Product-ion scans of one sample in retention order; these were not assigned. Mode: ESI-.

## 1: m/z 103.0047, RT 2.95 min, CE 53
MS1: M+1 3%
#mz|I
59.014|100.0
73.639|8.1
73.867|8.1
91.990|17.2
103.005|10.3

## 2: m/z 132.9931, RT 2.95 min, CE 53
#mz|I
51.927|9.1
59.325|10.1
64.424|10.0
67.775|9.6
68.996|100.0
71.420|10.1
74.342|10.8
101.173|13.6
122.192|11.6

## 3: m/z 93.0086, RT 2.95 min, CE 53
#mz|I
53.993|22.3
65.015|57.9
93.010|100.0

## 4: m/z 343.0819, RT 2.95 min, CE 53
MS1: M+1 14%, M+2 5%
#mz|I
79.958|97.4
80.966|6.2
91.989|12.9
95.953|24.7
110.977|100.0
126.907|32.5
163.960|4.2
209.889|4.0
223.048|3.9
223.070|4.8

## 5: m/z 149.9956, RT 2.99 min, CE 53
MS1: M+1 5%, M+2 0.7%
#mz|I
57.131|20.2
59.540|25.4
63.917|23.7
86.511|27.1
94.818|26.7
106.006|61.0
127.642|25.9
149.996|100.0

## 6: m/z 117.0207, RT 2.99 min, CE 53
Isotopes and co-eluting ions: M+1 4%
#mz|I
73.030|100.0
91.993|6.1
99.010|12.9
117.021|23.6

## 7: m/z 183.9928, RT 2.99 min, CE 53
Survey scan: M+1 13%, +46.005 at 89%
#mz|I
62.919|4.6
63.961|4.6
68.996|100.0
69.999|50.2
91.991|10.3
113.990|16.4
182.064|5.3

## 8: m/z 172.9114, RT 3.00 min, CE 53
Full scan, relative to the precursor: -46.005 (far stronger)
#mz|I
91.990|29.5
110.102|8.9
126.907|100.0
136.904|8.5
158.993|10.3

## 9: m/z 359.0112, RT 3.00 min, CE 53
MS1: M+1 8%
#mz|I
126.907|100.0

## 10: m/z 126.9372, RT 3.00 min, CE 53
#mz|I
126.907|100.0

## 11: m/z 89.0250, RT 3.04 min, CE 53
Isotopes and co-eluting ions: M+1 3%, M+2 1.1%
#mz|I
71.014|2.6
87.009|1.9
89.025|100.0

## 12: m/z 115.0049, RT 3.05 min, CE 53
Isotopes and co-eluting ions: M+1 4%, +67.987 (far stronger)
#mz|I
71.014|37.5
75.206|37.6
88.674|40.9
89.838|40.5
91.988|50.5
91.993|100.0

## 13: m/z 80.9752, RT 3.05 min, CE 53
#mz|I
51.625|79.4
63.341|100.0

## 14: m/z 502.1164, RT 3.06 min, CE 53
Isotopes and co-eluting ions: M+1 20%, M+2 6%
#mz|I
59.084|5.3
79.958|89.6
80.966|7.1
91.991|14.3
95.953|15.3
110.977|100.0
126.907|6.1
208.761|5.7
250.865|6.2
313.301|6.0

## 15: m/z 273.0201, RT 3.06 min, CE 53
#mz|I
52.933|13.8
68.996|100.0
88.077|16.9
89.025|29.6
91.989|23.1
91.994|17.1
132.917|14.5
176.070|19.1
179.901|16.7
185.859|20.5
195.028|16.2
233.010|16.8

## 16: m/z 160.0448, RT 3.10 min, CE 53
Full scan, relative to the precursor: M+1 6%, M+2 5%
#mz|I
73.012|20.2
91.986|16.3
91.991|100.0
160.045|42.1

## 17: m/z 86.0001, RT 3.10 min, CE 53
#mz|I
51.420|7.0
58.647|7.0
77.053|8.5
86.000|100.0

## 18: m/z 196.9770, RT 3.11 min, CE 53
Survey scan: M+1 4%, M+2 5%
#mz|I
59.014|100.0
73.053|52.8
82.962|55.7
91.992|79.5
96.967|64.9
98.957|51.1
136.088|46.0

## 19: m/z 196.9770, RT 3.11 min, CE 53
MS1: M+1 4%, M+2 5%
#mz|I
60.017|80.7
64.976|65.5
80.966|100.0
91.992|92.6
129.027|71.4
192.956|70.3

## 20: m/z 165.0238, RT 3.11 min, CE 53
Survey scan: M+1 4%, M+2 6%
#mz|I
68.996|27.3
91.992|100.0
113.093|18.6
147.135|17.1

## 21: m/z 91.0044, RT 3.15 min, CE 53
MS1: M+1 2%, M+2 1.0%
#mz|I
51.331|85.7
52.425|84.4
52.612|86.1
67.595|100.0

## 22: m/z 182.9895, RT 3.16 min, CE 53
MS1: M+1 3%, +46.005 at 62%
#mz|I
68.996|100.0
112.987|25.1

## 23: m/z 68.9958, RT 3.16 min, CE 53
#mz|I
63.045|100.0

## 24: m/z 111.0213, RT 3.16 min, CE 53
#mz|I
79.958|100.0
80.966|4.9
95.953|22.5
111.021|6.5

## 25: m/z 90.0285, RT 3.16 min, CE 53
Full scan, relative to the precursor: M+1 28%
#mz|I
59.706|19.6
65.251|23.9
75.623|22.7
75.812|24.7
78.974|20.5
90.029|100.0

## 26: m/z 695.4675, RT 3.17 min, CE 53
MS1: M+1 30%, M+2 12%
#mz|I
71.084|3.5
78.959|100.0
91.989|5.0
91.995|3.7
152.997|4.6
255.233|6.2
255.859|4.6
521.248|4.7
689.614|4.5
695.467|9.9

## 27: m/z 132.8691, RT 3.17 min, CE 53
#mz|I
64.927|7.5
68.996|100.0
71.014|12.1
112.987|16.0
132.869|40.2

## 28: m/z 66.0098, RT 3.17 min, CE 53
#mz|I
53.455|1.8
66.010|100.0

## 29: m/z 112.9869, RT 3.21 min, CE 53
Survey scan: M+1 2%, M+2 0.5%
#mz|I
68.996|100.0
112.987|3.6

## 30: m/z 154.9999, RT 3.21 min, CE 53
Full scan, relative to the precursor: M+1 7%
#mz|I
53.196|31.8
55.019|66.1
58.648|30.7
73.131|37.8
87.145|38.0
88.393|39.8
91.988|100.0
91.994|72.3
118.246|44.5

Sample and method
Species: Mus musculus
Acquired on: Thermo Q Exactive Orbitrap
Preparation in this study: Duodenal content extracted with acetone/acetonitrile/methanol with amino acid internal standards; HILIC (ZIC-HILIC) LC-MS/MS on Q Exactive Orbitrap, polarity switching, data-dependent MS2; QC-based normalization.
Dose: 3 µg per mouse
Material: duodenum intestinal content
Treatment: intracerebroventricular leptin
Time: 4 h after injection
Sample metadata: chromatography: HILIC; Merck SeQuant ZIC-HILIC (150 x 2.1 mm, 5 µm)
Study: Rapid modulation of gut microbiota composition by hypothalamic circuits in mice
